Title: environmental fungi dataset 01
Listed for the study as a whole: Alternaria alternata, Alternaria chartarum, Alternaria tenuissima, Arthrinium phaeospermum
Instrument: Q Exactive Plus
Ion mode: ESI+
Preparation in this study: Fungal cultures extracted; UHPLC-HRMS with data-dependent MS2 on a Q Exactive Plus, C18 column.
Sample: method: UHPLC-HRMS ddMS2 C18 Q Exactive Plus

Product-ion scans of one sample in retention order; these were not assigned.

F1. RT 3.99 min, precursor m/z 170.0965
55.935 2
65.039 1
88.969 2
92.050 13
93.058 21
128.951 12
146.962 12
146.980 2
153.070 1
170.097 100

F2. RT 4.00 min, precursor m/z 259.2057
67.055 5
69.071 6
79.055 6
81.070 6
91.055 15
93.070 4
97.065 6
105.070 100
117.070 6
119.086 7
131.086 7
145.101 4
157.102 4
161.133 11
171.117 9
173.133 4
175.148 52
241.195 30
259.206 60

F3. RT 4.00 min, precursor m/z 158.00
78.998 14
97.008 47
106.992 28
125.003 100
139.018 6

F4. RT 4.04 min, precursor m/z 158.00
78.998 15
97.008 52
106.992 29
125.003 100
139.018 5

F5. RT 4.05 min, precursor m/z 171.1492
55.055 11
69.071 3
72.045 55
83.086 13
89.072 57
93.053 3
97.008 5
126.955 2
129.070 2
130.008 4
148.019 6
171.149 100

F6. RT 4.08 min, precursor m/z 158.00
78.998 16
97.008 49
106.992 28
125.003 100
139.018 5

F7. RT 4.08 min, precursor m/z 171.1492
55.055 12
69.071 3
72.045 49
83.086 16
89.072 61
92.050 2
94.061 3
97.008 5
120.024 3
130.008 3
144.966 3
148.018 6
171.149 100

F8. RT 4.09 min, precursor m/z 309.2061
67.055 6
71.086 79
79.055 16
81.034 16
81.071 4
91.055 12
93.071 6
95.050 22
95.086 15
99.081 84
105.070 11
107.049 15
107.086 5
123.081 16
129.070 6
131.086 12
141.091 6
147.117 4
151.076 12
151.112 32
175.112 50
177.091 16
179.106 24
193.122 100
245.190 30
273.185 21
291.196 94

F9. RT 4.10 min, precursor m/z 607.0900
261.031 27
289.027 22
304.050 100

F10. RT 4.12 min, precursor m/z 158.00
78.998 16
97.008 51
106.992 27
125.003 100
139.018 5

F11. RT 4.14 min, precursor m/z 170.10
55.935 5
70.958 2
88.969 4
92.050 13
93.058 22
114.972 2
128.951 31
128.971 2
146.962 27
146.980 4
160.977 2
170.097 100

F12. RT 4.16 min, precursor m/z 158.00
78.998 15
97.008 51
106.992 28
125.003 100
139.018 5

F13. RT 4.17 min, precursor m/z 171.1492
55.055 9
72.045 54
83.086 15
89.072 57
97.008 5
130.008 3
144.966 3
148.019 7
171.149 100

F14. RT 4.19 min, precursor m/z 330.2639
55.055 11
67.055 29
69.071 18
79.055 15
81.071 20
83.086 5
91.055 7
93.070 14
95.086 28
105.070 4
107.086 14
141.091 4
159.102 7
165.127 23
175.097 5
231.211 4
241.194 5
259.206 11
277.216 100
295.228 22

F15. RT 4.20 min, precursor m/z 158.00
78.998 15
97.008 49
106.992 27
125.003 100
139.018 5

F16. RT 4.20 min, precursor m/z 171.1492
55.055 10
72.045 54
83.086 16
89.072 60
97.008 4
130.008 3
144.966 3
148.019 6
171.149 100

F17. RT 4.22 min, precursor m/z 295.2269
55.055 11
66.013 4
67.055 19
69.071 13
79.055 13
81.071 24
83.086 13
91.055 10
93.070 12
95.050 11
95.086 18
105.070 8
107.086 7
109.065 5
109.102 6
119.086 7
121.102 6
133.102 6
147.117 6
161.133 8
165.128 37
175.097 6
231.212 5
241.195 5
249.221 6
259.206 15
277.216 100
295.227 44

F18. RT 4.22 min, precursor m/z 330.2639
67.055 17
69.071 12
79.055 10
81.071 22
83.086 5
93.070 11
95.086 22
105.070 6
107.086 6
119.086 6
121.102 4
133.102 4
147.117 6
161.133 4
165.127 27
231.210 5
259.206 13
277.188 5
277.216 100
295.228 23

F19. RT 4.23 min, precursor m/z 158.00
78.998 14
97.008 47
106.992 28
125.003 100
139.018 5

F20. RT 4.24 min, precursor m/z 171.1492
55.055 10
69.071 4
72.045 56
83.086 13
89.072 58
97.008 5
126.956 2
130.008 2
148.019 5
171.149 100

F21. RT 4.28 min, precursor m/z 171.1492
55.055 11
69.071 3
72.045 56
83.086 14
89.072 59
97.008 4
126.956 3
144.966 3
148.019 6
171.149 100

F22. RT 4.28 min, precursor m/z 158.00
78.998 15
97.008 48
106.992 29
125.003 100
139.018 6

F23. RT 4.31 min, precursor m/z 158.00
78.998 14
97.008 52
106.992 27
125.003 100
139.018 6

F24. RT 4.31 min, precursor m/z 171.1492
55.055 9
69.071 3
72.045 57
83.086 14
89.072 60
94.061 3
97.008 4
130.008 3
148.019 7
171.149 100

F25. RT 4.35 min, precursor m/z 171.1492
55.055 7
72.045 55
83.086 13
89.072 65
97.008 4
148.019 6
171.149 100

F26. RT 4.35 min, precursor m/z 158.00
78.998 14
97.008 48
106.992 28
125.003 100
139.018 5

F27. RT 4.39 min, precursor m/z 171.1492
55.055 11
72.045 53
83.086 14
89.072 64
97.008 4
148.019 6
171.149 100

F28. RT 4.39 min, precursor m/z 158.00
78.998 15
97.008 50
106.992 28
125.003 100
139.018 5

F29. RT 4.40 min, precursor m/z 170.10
55.935 6
88.969 4
92.050 14
93.058 22
128.951 28
146.961 24
146.980 4
170.097 100

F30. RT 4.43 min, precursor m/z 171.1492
55.055 10
69.071 4
72.045 53
83.086 13
89.072 57
97.008 4
126.956 2
130.008 3
148.018 7
171.149 100

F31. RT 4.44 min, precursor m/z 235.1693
57.071 19
165.055 1
179.107 11
211.927 1
235.169 100

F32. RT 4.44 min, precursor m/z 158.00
78.998 17
97.008 49
106.992 28
125.003 100
139.018 5
148.019 4

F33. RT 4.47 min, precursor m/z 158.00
78.998 16
97.008 50
106.992 28
125.003 100
139.018 5

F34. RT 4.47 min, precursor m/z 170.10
55.935 4
88.969 3
92.050 12
93.058 20
114.972 1
128.951 25
146.962 22
146.980 4
170.097 100

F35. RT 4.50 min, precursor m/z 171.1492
55.055 9
69.071 3
72.045 53
83.086 15
87.045 3
89.072 63
97.008 4
148.019 5
171.149 100

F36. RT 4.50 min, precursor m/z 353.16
67.010 16
116.985 24
131.000 30
140.985 37
143.000 22
145.017 8
153.993 10
155.000 31
157.016 11
167.000 13
167.037 6
169.016 12
174.990 46
183.032 7
185.011 32
187.027 21
189.006 46
199.026 7
203.022 30
213.006 7
269.069 35
283.083 9
311.116 10
333.136 7
335.152 74
347.706 6
351.147 6
353.162 100

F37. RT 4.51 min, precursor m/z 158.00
78.998 13
97.008 45
106.992 26
125.003 100
139.018 5

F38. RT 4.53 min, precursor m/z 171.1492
55.055 9
69.071 3
72.045 53
83.086 15
89.072 61
97.008 4
148.019 4
171.149 100

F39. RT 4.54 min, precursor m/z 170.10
55.935 5
88.969 3
92.050 12
93.058 21
128.951 25
128.971 2
146.961 23
146.980 3
170.097 100

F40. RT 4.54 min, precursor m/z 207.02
55.019 44
115.022 8
115.964 100
116.972 27
129.980 6
133.975 43
143.016 56
165.992 7
175.043 7
184.002 32

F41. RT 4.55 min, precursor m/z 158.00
78.998 15
97.008 44
106.992 28
125.003 100
139.018 5

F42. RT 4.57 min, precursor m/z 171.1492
55.055 9
72.045 52
83.086 15
89.072 61
97.008 3
148.019 4
171.149 100

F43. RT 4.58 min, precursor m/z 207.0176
55.019 49
115.022 9
115.964 100
116.972 27
133.975 46
143.016 48
165.991 8
184.002 24

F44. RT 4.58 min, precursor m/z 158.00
78.998 15
97.008 49
106.992 29
125.003 100

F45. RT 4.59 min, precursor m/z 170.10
55.935 4
70.958 2
88.969 4
92.050 13
93.058 21
114.972 2
128.951 23
146.962 20
146.980 3
153.070 2
170.097 100

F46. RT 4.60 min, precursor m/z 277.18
57.071 22
179.107 12
235.169 50
277.180 100

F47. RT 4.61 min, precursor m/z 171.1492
55.055 10
72.045 55
83.086 16
89.072 60
97.008 3
148.018 4
171.149 100

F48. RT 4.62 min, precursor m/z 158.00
78.998 16
97.008 49
102.092 4
106.993 27
125.003 100
139.018 5

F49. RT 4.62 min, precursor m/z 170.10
55.935 3
88.969 3
92.050 11
93.058 20
113.964 1
114.972 2
128.951 20
128.971 1
146.962 19
146.981 3
170.097 100

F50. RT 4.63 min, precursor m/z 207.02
55.019 37
115.964 100
116.972 27
133.975 45
143.016 48
156.991 8
165.991 9
184.001 29

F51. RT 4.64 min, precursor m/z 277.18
57.071 20
179.107 10
235.169 50
277.180 100
